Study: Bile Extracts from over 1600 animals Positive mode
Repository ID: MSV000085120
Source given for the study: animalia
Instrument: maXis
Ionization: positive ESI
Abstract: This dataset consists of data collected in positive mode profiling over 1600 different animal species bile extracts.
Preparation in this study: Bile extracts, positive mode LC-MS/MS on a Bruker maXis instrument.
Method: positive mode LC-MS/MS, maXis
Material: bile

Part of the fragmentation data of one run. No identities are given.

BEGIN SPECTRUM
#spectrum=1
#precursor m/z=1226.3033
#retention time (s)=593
Mass | Abund
1226.3156 | 1000
815.5098 | 600
355.0723 | 308
816.5151 | 303
952.4842 | 218
359.0312 | 202
951.4850 | 197
373.0932 | 184
356.0622 | 183
432.0799 | 178
END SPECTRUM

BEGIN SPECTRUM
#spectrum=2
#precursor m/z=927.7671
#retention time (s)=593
Mass | Abund
927.7637 | 1000
925.7471 | 526
924.7681 | 278
349.2343 | 222
815.5105 | 184
669.4882 | 180
671.5136 | 153
842.5217 | 126
841.5172 | 123
643.4663 | 114
END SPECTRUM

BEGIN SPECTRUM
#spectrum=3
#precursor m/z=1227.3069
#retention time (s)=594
Mass | Abund
1227.3051 | 1000
1225.2982 | 596
815.5089 | 115
816.5120 | 96
951.4792 | 95
952.4859 | 89
356.0765 | 84
357.0675 | 81
355.0569 | 70
373.1095 | 69
END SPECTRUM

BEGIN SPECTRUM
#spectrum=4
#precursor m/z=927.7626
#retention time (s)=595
Mass | Abund
927.7545 | 1000
925.7582 | 644
925.6834 | 209
924.7660 | 160
923.7504 | 157
815.5063 | 140
226.9541 | 118
351.2565 | 117
670.5162 | 113
645.4985 | 108
END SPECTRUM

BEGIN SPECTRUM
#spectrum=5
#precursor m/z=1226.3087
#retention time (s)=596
Mass | Abund
1226.3075 | 1000
355.0748 | 190
815.5196 | 139
371.1013 | 131
357.0599 | 108
951.4730 | 107
429.0961 | 101
372.1041 | 91
301.0523 | 81
373.0995 | 80
END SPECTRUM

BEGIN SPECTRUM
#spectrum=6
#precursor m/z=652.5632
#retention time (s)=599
Mass | Abund
652.5667 | 1000
650.6132 | 109
649.5132 | 87
226.9508 | 82
158.9598 | 79
649.6500 | 56
279.1014 | 51
650.5114 | 50
325.2092 | 49
136.0049 | 49
END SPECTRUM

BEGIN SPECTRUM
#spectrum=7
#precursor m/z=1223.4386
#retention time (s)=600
Mass | Abund
355.0696 | 1000
371.0987 | 606
299.0653 | 493
429.0913 | 489
359.0287 | 387
356.0711 | 332
815.5135 | 321
445.1197 | 313
372.1020 | 277
373.0740 | 226
END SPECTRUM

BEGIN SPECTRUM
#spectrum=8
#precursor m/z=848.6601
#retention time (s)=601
Mass | Abund
848.6594 | 1000
226.9488 | 136
845.7123 | 102
844.5438 | 86
158.9692 | 83
216.9357 | 72
164.9238 | 70
184.0770 | 70
362.9125 | 68
846.6422 | 63
END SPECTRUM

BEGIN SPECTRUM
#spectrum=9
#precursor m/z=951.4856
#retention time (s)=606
Mass | Abund
815.5073 | 1000
816.5089 | 512
817.5214 | 233
951.4941 | 60
349.2331 | 55
815.3254 | 53
671.5225 | 50
351.2562 | 49
END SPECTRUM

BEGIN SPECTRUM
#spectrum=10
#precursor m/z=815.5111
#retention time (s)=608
Mass | Abund
815.5081 | 1000
739.5895 | 29
142.9423 | 27
813.7167 | 27
200.9502 | 26
226.9502 | 24
336.9296 | 24
270.9751 | 23
721.5732 | 20
291.1895 | 19
END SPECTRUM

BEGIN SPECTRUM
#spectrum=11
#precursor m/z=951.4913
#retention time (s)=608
Mass | Abund
815.5120 | 1000
816.5112 | 552
817.5112 | 160
336.9227 | 86
226.9642 | 78
226.9425 | 59
816.3977 | 55
815.3161 | 53
816.3620 | 47
351.2472 | 44
END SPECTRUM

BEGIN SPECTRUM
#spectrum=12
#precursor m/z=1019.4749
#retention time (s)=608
Mass | Abund
815.5042 | 1000
816.5085 | 561
226.9496 | 234
817.5052 | 187
951.4831 | 177
952.4631 | 105
158.9698 | 91
881.7014 | 90
359.1490 | 84
200.9511 | 82
END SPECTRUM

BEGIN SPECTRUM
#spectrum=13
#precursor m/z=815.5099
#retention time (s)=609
Mass | Abund
815.5067 | 1000
264.2549 | 37
270.9727 | 37
813.6977 | 35
200.9396 | 24
142.9425 | 23
695.5424 | 21
226.9269 | 21
739.5922 | 20
813.4767 | 20
END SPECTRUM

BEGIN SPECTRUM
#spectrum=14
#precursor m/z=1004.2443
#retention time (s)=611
Mass | Abund
1004.2504 | 1000
226.9517 | 275
430.9130 | 77
158.9640 | 70
359.0427 | 68
355.0701 | 62
815.4952 | 62
358.0824 | 62
871.7211 | 57
371.0925 | 56
END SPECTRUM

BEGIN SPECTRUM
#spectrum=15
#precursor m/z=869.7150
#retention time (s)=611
Mass | Abund
869.7188 | 1000
226.9540 | 458
319.2250 | 378
613.4798 | 322
321.2425 | 269
867.6730 | 188
615.4872 | 155
293.2126 | 132
200.9482 | 118
614.4651 | 106
END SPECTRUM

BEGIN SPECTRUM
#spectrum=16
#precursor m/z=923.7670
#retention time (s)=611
Mass | Abund
923.7637 | 1000
321.2380 | 400
226.9514 | 363
921.7324 | 331
351.2443 | 311
671.5272 | 281
642.5164 | 275
855.5208 | 253
856.5395 | 223
643.4996 | 204
END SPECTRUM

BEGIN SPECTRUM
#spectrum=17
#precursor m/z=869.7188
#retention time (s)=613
Mass | Abund
869.7250 | 1000
319.2244 | 336
226.9522 | 239
613.4803 | 186
551.5060 | 123
615.4964 | 114
321.2329 | 108
158.9659 | 99
867.6130 | 95
867.6910 | 85
END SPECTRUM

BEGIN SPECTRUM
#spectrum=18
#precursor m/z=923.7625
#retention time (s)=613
Mass | Abund
923.7612 | 1000
855.5472 | 288
321.2320 | 265
226.9539 | 238
921.7603 | 132
351.2411 | 128
641.5190 | 120
641.4877 | 104
642.5079 | 99
643.4985 | 91
END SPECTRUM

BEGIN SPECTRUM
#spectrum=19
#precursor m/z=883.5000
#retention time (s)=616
Mass | Abund
815.5060 | 1000
816.5120 | 433
817.5098 | 245
881.6846 | 232
881.7283 | 155
200.9503 | 142
818.5151 | 77
270.9742 | 73
319.2163 | 58
817.4423 | 51
END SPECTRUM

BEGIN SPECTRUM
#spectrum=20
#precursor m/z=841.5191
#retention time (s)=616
Mass | Abund
841.5203 | 1000
226.9522 | 588
362.9320 | 118
430.9147 | 100
158.9634 | 99
294.9178 | 56
839.6749 | 56
227.9594 | 51
321.2476 | 51
839.7321 | 46
END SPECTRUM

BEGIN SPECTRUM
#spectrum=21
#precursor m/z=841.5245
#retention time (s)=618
Mass | Abund
841.5161 | 1000
226.9503 | 555
362.9108 | 225
430.9163 | 185
839.7042 | 127
158.9661 | 126
200.9535 | 88
142.9416 | 87
839.6636 | 84
184.0604 | 73
END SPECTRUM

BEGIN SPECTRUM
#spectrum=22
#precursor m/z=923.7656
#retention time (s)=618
Mass | Abund
923.7720 | 1000
351.2618 | 135
855.5641 | 131
921.7515 | 122
642.5273 | 118
226.9443 | 115
321.2407 | 115
351.2292 | 111
641.5145 | 99
855.5107 | 90
END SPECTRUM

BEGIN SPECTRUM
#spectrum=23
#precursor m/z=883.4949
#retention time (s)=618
Mass | Abund
815.5101 | 1000
816.5109 | 576
881.7083 | 234
815.3939 | 165
816.4360 | 137
817.5243 | 118
200.9545 | 91
817.4726 | 73
270.9744 | 73
818.5298 | 69
END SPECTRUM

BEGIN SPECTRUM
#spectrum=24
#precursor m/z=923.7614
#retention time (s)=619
Mass | Abund
923.7664 | 1000
321.2421 | 314
641.5051 | 296
351.2496 | 236
226.9514 | 227
921.7540 | 223
671.5333 | 167
319.2256 | 142
642.5175 | 135
639.4969 | 114
END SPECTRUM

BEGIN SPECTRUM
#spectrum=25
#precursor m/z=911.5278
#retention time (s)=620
Mass | Abund
843.5424 | 1000
841.5172 | 690
844.5517 | 352
226.9497 | 346
842.5247 | 318
845.5529 | 161
843.4308 | 141
841.4397 | 119
841.3874 | 102
909.7653 | 93
END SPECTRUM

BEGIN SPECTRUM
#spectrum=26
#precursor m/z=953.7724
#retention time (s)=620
Mass | Abund
815.5107 | 1000
953.7741 | 598
816.5159 | 442
226.9496 | 237
817.5101 | 114
827.4893 | 94
951.7772 | 94
671.5225 | 93
829.5072 | 87
818.4967 | 82
END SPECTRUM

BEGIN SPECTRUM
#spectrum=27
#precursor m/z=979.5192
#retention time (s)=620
Mass | Abund
843.5411 | 1000
841.5167 | 416
844.5435 | 345
226.9477 | 282
842.5423 | 234
845.5352 | 151
362.9266 | 144
842.4783 | 119
844.4452 | 102
842.3928 | 78
END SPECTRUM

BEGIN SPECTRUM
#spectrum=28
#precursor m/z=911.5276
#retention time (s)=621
Mass | Abund
843.5428 | 1000
844.5450 | 405
841.5226 | 387
842.5273 | 182
226.9534 | 121
909.7579 | 99
845.5296 | 94
907.7609 | 82
845.5780 | 77
908.7311 | 71
END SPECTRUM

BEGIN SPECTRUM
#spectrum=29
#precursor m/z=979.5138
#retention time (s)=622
Mass | Abund
843.5438 | 1000
844.5461 | 439
841.5267 | 251
845.5486 | 120
842.5253 | 105
226.9482 | 102
226.9279 | 77
843.3884 | 73
979.5120 | 63
846.5010 | 60
END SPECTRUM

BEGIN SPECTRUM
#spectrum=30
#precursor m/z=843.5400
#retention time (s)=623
Mass | Abund
843.5397 | 1000
841.5272 | 268
226.9513 | 35
841.3925 | 26
293.1985 | 18
709.4099 | 17
142.9251 | 17
841.6671 | 17
587.4673 | 17
839.7300 | 16
END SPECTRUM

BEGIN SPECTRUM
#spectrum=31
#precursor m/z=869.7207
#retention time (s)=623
Mass | Abund
869.7193 | 1000
319.2241 | 149
613.4686 | 111
226.9504 | 94
321.2350 | 93
615.5076 | 89
614.4818 | 53
158.9651 | 50
319.1658 | 40
320.2221 | 39
END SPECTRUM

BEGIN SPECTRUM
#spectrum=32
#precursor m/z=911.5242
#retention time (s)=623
Mass | Abund
843.5414 | 1000
844.5421 | 455
841.5275 | 245
843.4545 | 176
842.5248 | 103
845.5464 | 98
845.4998 | 96
908.7665 | 64
908.7256 | 63
226.9534 | 53
END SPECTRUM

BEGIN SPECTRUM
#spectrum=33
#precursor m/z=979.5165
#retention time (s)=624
Mass | Abund
843.5366 | 1000
844.5391 | 615
845.5400 | 239
226.9523 | 198
841.5270 | 195
842.5353 | 128
843.3547 | 90
844.4219 | 73
158.9620 | 71
815.5252 | 52
END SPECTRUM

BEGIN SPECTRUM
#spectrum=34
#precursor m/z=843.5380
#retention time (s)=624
Mass | Abund
843.5369 | 1000
841.5284 | 145
226.9501 | 55
142.9385 | 32
587.4701 | 17
841.7168 | 16
293.1991 | 15
723.5892 | 15
840.6716 | 12
839.6589 | 12
END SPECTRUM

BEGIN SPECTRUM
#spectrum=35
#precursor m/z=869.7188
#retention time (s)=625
Mass | Abund
869.7195 | 1000
319.2202 | 198
613.4784 | 140
615.4986 | 116
320.2279 | 93
321.2348 | 88
615.4655 | 60
614.4750 | 54
226.9517 | 53
158.9669 | 37
END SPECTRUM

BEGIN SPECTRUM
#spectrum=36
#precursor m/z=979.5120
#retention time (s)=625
Mass | Abund
843.5325 | 1000
844.5448 | 504
841.5184 | 160
845.5385 | 159
226.9484 | 68
842.5382 | 63
END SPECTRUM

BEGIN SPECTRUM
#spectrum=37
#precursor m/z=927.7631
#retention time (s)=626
Mass | Abund
927.7657 | 1000
924.7698 | 329
351.2484 | 297
925.7701 | 282
923.7789 | 190
226.9565 | 142
671.5215 | 134
352.2550 | 86
321.2324 | 83
642.5226 | 73
END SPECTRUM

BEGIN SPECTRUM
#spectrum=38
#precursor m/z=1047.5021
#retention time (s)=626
Mass | Abund
843.5397 | 1000
844.5436 | 465
979.5184 | 174
845.5377 | 138
226.9489 | 136
842.5243 | 119
844.4506 | 116
841.5259 | 113
843.4339 | 98
911.5079 | 85
END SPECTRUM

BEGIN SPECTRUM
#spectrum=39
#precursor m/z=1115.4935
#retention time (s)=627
Mass | Abund
843.5331 | 1000
844.5454 | 622
979.5082 | 270
841.5272 | 197
845.5490 | 190
979.4534 | 156
911.5150 | 145
336.9361 | 114
842.5317 | 107
980.5154 | 105
END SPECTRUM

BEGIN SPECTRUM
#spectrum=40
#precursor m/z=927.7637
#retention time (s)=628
Mass | Abund
927.7620 | 1000
925.7555 | 431
924.7752 | 355
923.7741 | 272
351.2532 | 210
923.7248 | 170
226.9540 | 160
671.5267 | 101
321.2179 | 79
924.6520 | 70
END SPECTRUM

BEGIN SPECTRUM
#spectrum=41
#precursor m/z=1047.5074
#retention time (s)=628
Mass | Abund
843.5408 | 1000
844.5298 | 394
845.5463 | 134
841.5273 | 109
226.9511 | 87
979.5116 | 85
980.5390 | 76
911.5399 | 65
844.4236 | 62
981.5056 | 52
END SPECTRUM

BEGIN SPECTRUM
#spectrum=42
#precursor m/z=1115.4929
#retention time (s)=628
Mass | Abund
843.5339 | 1000
844.5431 | 522
979.5121 | 226
845.5488 | 202
980.5234 | 147
841.5240 | 142
843.4239 | 134
912.5364 | 115
911.5396 | 100
981.5093 | 95
END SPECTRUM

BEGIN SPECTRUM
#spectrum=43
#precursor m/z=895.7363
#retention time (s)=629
Mass | Abund
895.7333 | 1000
319.2242 | 252
321.2415 | 137
613.4861 | 72
639.4930 | 70
641.5029 | 67
615.4821 | 54
829.5375 | 48
614.4818 | 45
613.4379 | 37
END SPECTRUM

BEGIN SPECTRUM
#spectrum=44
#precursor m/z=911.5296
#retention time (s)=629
Mass | Abund
843.5358 | 1000
844.5399 | 505
845.5437 | 159
841.5201 | 91
842.5417 | 55
846.5442 | 47
END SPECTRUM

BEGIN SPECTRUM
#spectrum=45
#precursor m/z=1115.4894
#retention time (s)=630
Mass | Abund
843.5365 | 1000
844.5446 | 583
979.5040 | 275
845.5519 | 193
980.5126 | 170
226.9554 | 127
841.5166 | 117
843.4446 | 107
843.3915 | 83
979.3401 | 80
END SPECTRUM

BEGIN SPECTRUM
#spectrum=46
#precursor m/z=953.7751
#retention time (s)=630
Mass | Abund
953.7766 | 1000
815.5063 | 519
816.5158 | 327
351.2478 | 298
843.5418 | 169
817.5189 | 168
816.4547 | 143
671.5140 | 129
951.7219 | 126
352.2477 | 122
END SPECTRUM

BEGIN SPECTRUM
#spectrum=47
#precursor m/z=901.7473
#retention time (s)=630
Mass | Abund
898.7478 | 1000
897.7559 | 902
901.7457 | 609
899.7449 | 562
843.5336 | 241
641.5029 | 190
899.6707 | 186
351.2439 | 172
844.5474 | 168
616.4910 | 127
END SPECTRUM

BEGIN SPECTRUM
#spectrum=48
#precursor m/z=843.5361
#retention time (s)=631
Mass | Abund
843.5367 | 1000
841.5182 | 55
142.9393 | 18
226.9519 | 14
723.5842 | 11
587.4423 | 11
321.2421 | 9
615.4955 | 9
839.6929 | 8
293.2012 | 8
END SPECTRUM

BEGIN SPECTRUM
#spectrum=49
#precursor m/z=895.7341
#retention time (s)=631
Mass | Abund
895.7359 | 1000
319.2197 | 178
613.4768 | 79
639.4988 | 66
321.2334 | 58
615.4956 | 53
319.1796 | 47
641.5118 | 41
320.2241 | 34
577.5233 | 33
END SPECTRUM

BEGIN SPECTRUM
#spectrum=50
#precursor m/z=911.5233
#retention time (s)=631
Mass | Abund
843.5352 | 1000
844.5444 | 473
845.5396 | 176
841.5216 | 58
842.5238 | 46
843.3622 | 45
END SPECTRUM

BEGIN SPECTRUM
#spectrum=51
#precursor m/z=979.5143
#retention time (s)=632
Mass | Abund
843.5373 | 1000
844.5385 | 612
845.5311 | 182
843.4139 | 74
841.5266 | 68
846.5345 | 63
979.5141 | 48
END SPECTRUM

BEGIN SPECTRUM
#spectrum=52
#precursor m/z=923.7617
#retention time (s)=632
Mass | Abund
923.7600 | 1000
921.7460 | 675
319.2205 | 188
321.2378 | 181
351.2511 | 138
641.5002 | 120
639.4840 | 109
322.2443 | 83
645.5019 | 76
671.5162 | 69
END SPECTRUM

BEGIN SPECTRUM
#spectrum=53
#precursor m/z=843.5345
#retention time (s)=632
Mass | Abund
843.5369 | 1000
841.5179 | 47
142.9391 | 21
321.2408 | 11
226.9492 | 11
841.3701 | 10
293.2080 | 9
723.5988 | 9
587.4687 | 8
587.4417 | 7
END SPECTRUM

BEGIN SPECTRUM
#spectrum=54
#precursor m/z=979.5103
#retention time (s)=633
Mass | Abund
843.5354 | 1000
844.5427 | 511
845.5439 | 167
844.4330 | 71
843.3826 | 61
841.5210 | 45
841.4681 | 42
843.3219 | 41
END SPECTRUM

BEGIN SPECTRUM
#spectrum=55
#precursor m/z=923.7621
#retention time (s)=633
Mass | Abund
923.7641 | 1000
921.7522 | 957
319.2245 | 234
351.2532 | 168
321.2383 | 154
639.4838 | 128
642.5165 | 106
641.5125 | 70
640.4808 | 66
351.2100 | 60
END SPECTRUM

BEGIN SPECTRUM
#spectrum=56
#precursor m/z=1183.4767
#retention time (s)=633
Mass | Abund
843.5372 | 1000
844.5422 | 382
979.5171 | 302
226.9501 | 207
845.5275 | 199
980.5341 | 158
911.5082 | 143
981.5220 | 131
979.3892 | 122
1047.4966 | 118
END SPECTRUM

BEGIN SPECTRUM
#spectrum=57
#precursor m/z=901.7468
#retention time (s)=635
Mass | Abund
898.7607 | 1000
897.7491 | 649
899.7629 | 487
899.7228 | 389
901.7527 | 377
843.5278 | 269
321.2208 | 161
898.6213 | 158
226.9482 | 144
615.4847 | 137
END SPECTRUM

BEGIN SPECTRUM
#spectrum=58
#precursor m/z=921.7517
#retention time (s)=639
Mass | Abund
921.7451 | 1000
319.2204 | 269
639.4956 | 184
641.5176 | 116
320.2311 | 89
321.2432 | 89
640.4942 | 71
641.4346 | 61
321.2124 | 46
603.5241 | 45
END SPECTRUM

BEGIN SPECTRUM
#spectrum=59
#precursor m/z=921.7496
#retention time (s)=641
Mass | Abund
921.7550 | 1000
319.2239 | 282
639.4931 | 212
641.5184 | 149
640.4971 | 97
625.5258 | 87
320.2273 | 75
321.2423 | 66
226.9537 | 63
603.5484 | 47
END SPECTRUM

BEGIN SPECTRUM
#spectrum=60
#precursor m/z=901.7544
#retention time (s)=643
Mass | Abund
898.7516 | 1000
897.7369 | 718
899.7628 | 421
901.7413 | 373
226.9512 | 193
844.5482 | 179
843.5507 | 174
641.4943 | 145
843.4899 | 138
615.5076 | 126
END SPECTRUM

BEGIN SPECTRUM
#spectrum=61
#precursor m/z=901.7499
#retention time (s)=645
Mass | Abund
898.7583 | 1000
897.7476 | 946
899.7462 | 505
901.7510 | 474
843.5358 | 264
321.2413 | 222
226.9482 | 214
844.5514 | 212
899.6837 | 165
899.5873 | 160
END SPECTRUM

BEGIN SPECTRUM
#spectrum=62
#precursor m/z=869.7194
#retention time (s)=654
Mass | Abund
869.7203 | 1000
319.2237 | 267
613.4825 | 207
614.4866 | 106
320.2240 | 88
226.9519 | 80
614.4512 | 62
615.4917 | 48
293.2122 | 42
321.2361 | 38
END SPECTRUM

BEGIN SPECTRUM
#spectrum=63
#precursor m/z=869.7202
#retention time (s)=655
Mass | Abund
869.7191 | 1000
319.2237 | 309
613.4789 | 174
614.4774 | 114
320.2250 | 84
615.4938 | 52
226.9517 | 51
293.2050 | 44
291.1973 | 43
321.2424 | 42
END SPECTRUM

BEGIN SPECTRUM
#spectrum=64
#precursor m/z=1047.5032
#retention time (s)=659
Mass | Abund
843.5360 | 1000
844.5449 | 617
845.5441 | 259
226.9516 | 208
979.4814 | 145
430.9155 | 100
362.9263 | 92
158.9648 | 82
843.3336 | 68
980.5193 | 68
END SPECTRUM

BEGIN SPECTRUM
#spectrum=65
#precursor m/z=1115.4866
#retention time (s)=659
Mass | Abund
843.5363 | 1000
844.5339 | 465
979.5131 | 299
843.4272 | 152
980.5043 | 148
845.5135 | 146
430.9029 | 98
158.9714 | 83
911.4857 | 69
981.5229 | 62
END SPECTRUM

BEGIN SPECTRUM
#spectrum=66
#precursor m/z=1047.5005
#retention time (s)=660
Mass | Abund
843.5467 | 1000
844.5449 | 493
845.5383 | 211
979.5158 | 141
226.9490 | 137
911.5351 | 78
430.9156 | 74
911.4979 | 64
980.5285 | 64
843.3467 | 58
END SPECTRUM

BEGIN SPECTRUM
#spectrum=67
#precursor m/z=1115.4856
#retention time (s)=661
Mass | Abund
843.5407 | 1000
844.5425 | 589
226.9488 | 281
845.5460 | 208
979.5250 | 159
843.4531 | 158
980.5104 | 150
362.9325 | 140
842.5232 | 99
979.4277 | 92
END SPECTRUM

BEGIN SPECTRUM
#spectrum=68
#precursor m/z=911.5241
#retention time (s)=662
Mass | Abund
843.5394 | 1000
844.5490 | 430
845.5354 | 146
843.3880 | 85
841.5206 | 56
842.5328 | 54
911.5280 | 43
END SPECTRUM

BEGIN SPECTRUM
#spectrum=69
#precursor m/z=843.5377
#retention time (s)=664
Mass | Abund
843.5389 | 1000
841.5315 | 56
841.4915 | 43
226.9523 | 30
200.9471 | 23
142.9374 | 22
841.6956 | 20
724.5842 | 15
293.2066 | 13
723.6100 | 12
END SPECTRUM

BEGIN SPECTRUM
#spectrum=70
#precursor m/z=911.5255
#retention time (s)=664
Mass | Abund
843.5413 | 1000
844.5424 | 505
845.5486 | 129
226.9535 | 90
END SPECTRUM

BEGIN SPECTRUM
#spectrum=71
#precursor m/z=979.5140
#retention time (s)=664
Mass | Abund
843.5407 | 1000
844.5323 | 619
845.5506 | 173
841.5134 | 84
226.9473 | 64
842.5207 | 56
362.9214 | 52
158.9667 | 42
979.5154 | 40
END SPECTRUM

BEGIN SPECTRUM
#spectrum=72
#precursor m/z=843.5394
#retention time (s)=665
Mass | Abund
843.5389 | 1000
142.9395 | 41
226.9527 | 36
841.5093 | 27
841.5615 | 23
101.0726 | 18
298.0201 | 18
587.4634 | 14
841.6949 | 14
839.7142 | 12
END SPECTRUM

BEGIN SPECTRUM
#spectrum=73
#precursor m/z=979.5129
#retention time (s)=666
Mass | Abund
843.5422 | 1000
844.5425 | 524
845.5466 | 213
226.9531 | 158
841.5263 | 52
362.9373 | 51
841.4813 | 51
843.2928 | 50
430.9082 | 47
842.5358 | 43
END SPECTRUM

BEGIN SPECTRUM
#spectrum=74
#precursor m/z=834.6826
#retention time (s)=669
Mass | Abund
226.9523 | 1000
362.9263 | 417
834.6815 | 358
430.9228 | 189
226.8999 | 148
158.9701 | 100
294.9430 | 85
657.6246 | 70
832.6334 | 69
255.9792 | 67
END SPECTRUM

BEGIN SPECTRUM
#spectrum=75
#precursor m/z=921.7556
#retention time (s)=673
Mass | Abund
921.7560 | 1000
319.2223 | 358
639.4874 | 190
226.9508 | 158
319.1852 | 95
158.9655 | 83
640.5157 | 56
640.4581 | 51
857.5652 | 48
641.4342 | 48
END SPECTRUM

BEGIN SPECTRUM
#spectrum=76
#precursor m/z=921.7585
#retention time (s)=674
Mass | Abund
921.7544 | 1000
319.2273 | 417
226.9523 | 229
639.4804 | 172
640.5043 | 90
850.6706 | 53
320.2302 | 49
917.7214 | 47
447.9106 | 43
851.6496 | 43
END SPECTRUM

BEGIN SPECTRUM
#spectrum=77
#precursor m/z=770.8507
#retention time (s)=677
Mass | Abund
226.9518 | 1000
158.9646 | 232
362.9246 | 126
294.9401 | 113
227.9567 | 55
430.9165 | 54
END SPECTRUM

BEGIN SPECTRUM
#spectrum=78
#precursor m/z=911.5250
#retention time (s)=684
Mass | Abund
843.5418 | 1000
844.5196 | 332
911.5344 | 225
845.5420 | 207
226.9526 | 163
430.0947 | 135
239.0940 | 116
355.0703 | 101
909.7564 | 99
240.0943 | 79
END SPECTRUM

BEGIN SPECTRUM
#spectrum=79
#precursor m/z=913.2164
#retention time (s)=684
Mass | Abund
843.5386 | 1000
844.5466 | 638
913.2162 | 605
911.2200 | 491
845.5422 | 214
226.9518 | 155
843.3687 | 79
846.5423 | 78
841.5190 | 52
158.9590 | 42
END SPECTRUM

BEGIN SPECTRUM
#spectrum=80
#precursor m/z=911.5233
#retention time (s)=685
Mass | Abund
843.5359 | 1000
844.5376 | 632
431.0856 | 177
226.9512 | 128
909.7648 | 125
845.5623 | 106
429.0855 | 102
430.0847 | 95
841.5222 | 87
359.0278 | 85
END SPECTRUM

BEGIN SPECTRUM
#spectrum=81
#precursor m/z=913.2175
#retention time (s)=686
Mass | Abund
843.5415 | 1000
911.2194 | 842
844.5422 | 610
913.2194 | 575
845.5458 | 259
911.5184 | 208
845.4866 | 152
911.4652 | 113
226.9539 | 98
909.7361 | 95
END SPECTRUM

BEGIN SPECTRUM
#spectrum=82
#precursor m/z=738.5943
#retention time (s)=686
Mass | Abund
670.6121 | 1000
671.6129 | 452
226.9537 | 172
672.6152 | 80
671.4681 | 74
362.9211 | 46
END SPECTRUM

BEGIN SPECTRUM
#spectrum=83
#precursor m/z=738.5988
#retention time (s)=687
Mass | Abund
670.6124 | 1000
671.6147 | 462
226.9545 | 202
672.6120 | 98
158.9677 | 59
END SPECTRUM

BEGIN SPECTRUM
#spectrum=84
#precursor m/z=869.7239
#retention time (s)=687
Mass | Abund
869.7210 | 1000
226.9510 | 489
613.4748 | 359
319.2169 | 208
670.6075 | 157
362.9057 | 150
158.9546 | 138
158.9683 | 133
615.5005 | 93
270.9751 | 81
END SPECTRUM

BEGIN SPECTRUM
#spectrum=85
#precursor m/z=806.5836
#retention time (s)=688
Mass | Abund
670.6115 | 1000
671.6190 | 463
226.9536 | 107
672.6093 | 96
362.9319 | 57
END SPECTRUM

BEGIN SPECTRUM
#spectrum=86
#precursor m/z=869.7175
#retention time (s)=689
Mass | Abund
869.7173 | 1000
226.9534 | 603
158.9664 | 282
613.4727 | 222
319.2293 | 213
615.4966 | 137
362.9215 | 127
291.1966 | 81
321.2112 | 74
107.9633 | 62
END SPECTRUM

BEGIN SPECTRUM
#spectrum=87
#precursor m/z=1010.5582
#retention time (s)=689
Mass | Abund
226.9508 | 1000
158.9631 | 255
670.6089 | 111
671.6187 | 47
END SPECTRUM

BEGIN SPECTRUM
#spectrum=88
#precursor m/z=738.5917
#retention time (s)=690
Mass | Abund
670.6087 | 1000
671.6117 | 406
672.6245 | 134
END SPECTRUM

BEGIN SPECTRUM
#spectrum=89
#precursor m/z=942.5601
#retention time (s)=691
Mass | Abund
226.9512 | 1000
158.9665 | 225
294.9367 | 131
670.6103 | 108
671.6117 | 99
672.6310 | 44
END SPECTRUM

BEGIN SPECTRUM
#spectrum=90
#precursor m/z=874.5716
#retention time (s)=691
Mass | Abund
158.9647 | 1000
226.9515 | 872
670.6053 | 188
871.7202 | 129
870.7150 | 129
872.7457 | 125
671.6221 | 113
871.6599 | 66
227.9602 | 63
226.8957 | 51
END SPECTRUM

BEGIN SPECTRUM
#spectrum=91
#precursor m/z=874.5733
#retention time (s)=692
Mass | Abund
158.9647 | 1000
226.9542 | 970
670.6105 | 215
671.6166 | 174
871.6902 | 115
870.7075 | 87
872.7375 | 77
871.6110 | 72
670.5388 | 62
870.5780 | 60
END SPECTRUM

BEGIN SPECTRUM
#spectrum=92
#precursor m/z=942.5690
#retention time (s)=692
Mass | Abund
226.9509 | 1000
158.9646 | 187
670.6075 | 130
294.9332 | 81
671.6171 | 73
671.5761 | 58
END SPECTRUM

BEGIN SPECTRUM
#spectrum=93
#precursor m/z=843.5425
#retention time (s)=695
Mass | Abund
843.5421 | 1000
226.9518 | 142
841.5265 | 88
841.4798 | 58
708.6386 | 48
294.9421 | 39
709.6229 | 35
175.0412 | 30
209.1688 | 27
113.8526 | 26
END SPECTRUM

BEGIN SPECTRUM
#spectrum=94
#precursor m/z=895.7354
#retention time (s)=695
Mass | Abund
895.7328 | 1000
319.2234 | 300
226.9526 | 254
639.4877 | 140
613.4728 | 131
641.4923 | 119
158.9645 | 114
430.9159 | 104
292.1921 | 92
321.2419 | 88
END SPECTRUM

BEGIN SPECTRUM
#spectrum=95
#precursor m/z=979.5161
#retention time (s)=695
Mass | Abund
843.5306 | 1000
226.9515 | 563
844.5491 | 413
845.5428 | 214
362.9268 | 160
912.7690 | 126
841.5175 | 110
430.9141 | 106
911.7683 | 93
158.9654 | 77
END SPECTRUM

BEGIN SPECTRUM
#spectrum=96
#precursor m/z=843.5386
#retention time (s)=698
Mass | Abund
843.5349 | 1000
226.9496 | 175
841.5322 | 71
158.9663 | 54
841.4921 | 49
294.9252 | 39
362.9388 | 35
243.9297 | 31
142.9390 | 30
430.9277 | 30
END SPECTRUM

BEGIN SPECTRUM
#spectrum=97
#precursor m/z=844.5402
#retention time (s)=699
Mass | Abund
844.5467 | 1000
226.9531 | 187
158.9642 | 117
842.5444 | 94
142.9400 | 83
709.6533 | 83
841.5205 | 83
200.9544 | 75
270.9784 | 71
366.9660 | 66
END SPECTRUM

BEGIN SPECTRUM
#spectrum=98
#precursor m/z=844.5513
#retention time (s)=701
Mass | Abund
844.5408 | 1000
226.9546 | 355
841.5267 | 161
158.9594 | 133
841.4731 | 96
200.9630 | 93
430.9060 | 83
660.4324 | 74
162.0528 | 70
298.0293 | 61
END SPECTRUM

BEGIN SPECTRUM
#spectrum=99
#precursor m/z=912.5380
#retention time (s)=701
Mass | Abund
843.5419 | 1000
844.5554 | 641
910.7626 | 549
909.7466 | 476
226.9512 | 472
845.5542 | 313
845.5000 | 98
362.9154 | 92
841.5202 | 87
430.9170 | 83
END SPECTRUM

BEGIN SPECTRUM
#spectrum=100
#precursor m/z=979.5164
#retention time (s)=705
Mass | Abund
843.5371 | 1000
226.9525 | 532
844.5435 | 419
845.5410 | 231
362.9246 | 227
158.9689 | 151
226.9197 | 151
430.9162 | 125
911.7507 | 113
336.9291 | 75
END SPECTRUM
